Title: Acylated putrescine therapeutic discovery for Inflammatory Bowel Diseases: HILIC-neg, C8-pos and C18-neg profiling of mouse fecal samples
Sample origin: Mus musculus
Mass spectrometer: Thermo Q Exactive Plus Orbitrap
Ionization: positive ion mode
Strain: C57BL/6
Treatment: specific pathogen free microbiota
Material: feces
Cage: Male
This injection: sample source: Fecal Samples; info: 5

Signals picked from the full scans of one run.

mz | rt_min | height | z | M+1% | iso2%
919.628 | 5.38 | 5.1e5 | - | - | -
418.298 | 5.38 | 4.0e5 | - | - | -
942.718 | 5.38 | 8.0e5 | - | - | -
378.232 | 5.38 | 6.3e5 | 1 | 30 | -
879.675 | 5.39 | 7.3e5 | 1 | 68 | 23
917.621 | 5.39 | 2.1e6 | 1 | 50 | -
944.717 | 5.39 | 2.0e6 | 1 | 28 | -
606.455 | 5.39 | 1.6e6 | - | - | -
432.383 | 5.39 | 1.5e6 | 1 | 35 | -
266.172 | 5.39 | 1.5e6 | - | - | -
328.233 | 5.39 | 1.2e6 | - | - | -
450.298 | 5.39 | 1.1e6 | 1 | 30 | -
278.245 | 5.39 | 7.6e5 | 1 | 26 | -
337.167 | 5.39 | 7.5e5 | - | - | -
319.203 | 5.39 | 6.0e5 | 1 | 24 | -
296.219 | 5.39 | 4.5e5 | - | - | -
525.341 | 5.39 | 3.8e5 | - | - | -
385.235 | 5.40 | 1.8e6 | - | - | -
480.405 | 5.40 | 1.3e6 | 1 | 35 | -
463.318 | 5.40 | 6.7e5 | - | - | -
683.386 | 5.40 | 5.3e5 | 1 | 38 | -
323.257 | 5.41 | 6.6e5 | - | - | -
421.306 | 5.41 | 1.4e6 | 1 | 22 | -
423.325 | 5.41 | 8.1e5 | 1 | 33 | -
263.237 | 5.41 | 7.8e5 | - | - | -
739.531 | 5.41 | 4.5e5 | - | - | -
351.220 | 5.41 | 4.3e5 | - | - | -
336.326 | 5.42 | 1.2e6 | 1 | 28 | -
247.133 | 5.42 | 1.1e6 | - | - | -
457.331 | 5.42 | 8.7e5 | 1 | 32 | -
443.350 | 5.42 | 5.7e5 | - | - | -
458.362 | 5.42 | 4.0e5 | - | - | -
547.356 | 5.42 | 2.1e6 | 1 | 22 | -
923.638 | 5.42 | 6.7e5 | 1 | 56 | -
479.313 | 5.42 | 6.4e5 | 1 | 34 | -
361.271 | 5.42 | 6.2e5 | 1 | 26 | 23
281.247 | 5.43 | 6.9e5 | - | - | -
627.433 | 5.43 | 6.5e5 | 1 | 51 | -
356.315 | 5.43 | 4.4e5 | - | - | -
312.298 | 5.44 | 1.3e6 | 1 | 12 | -
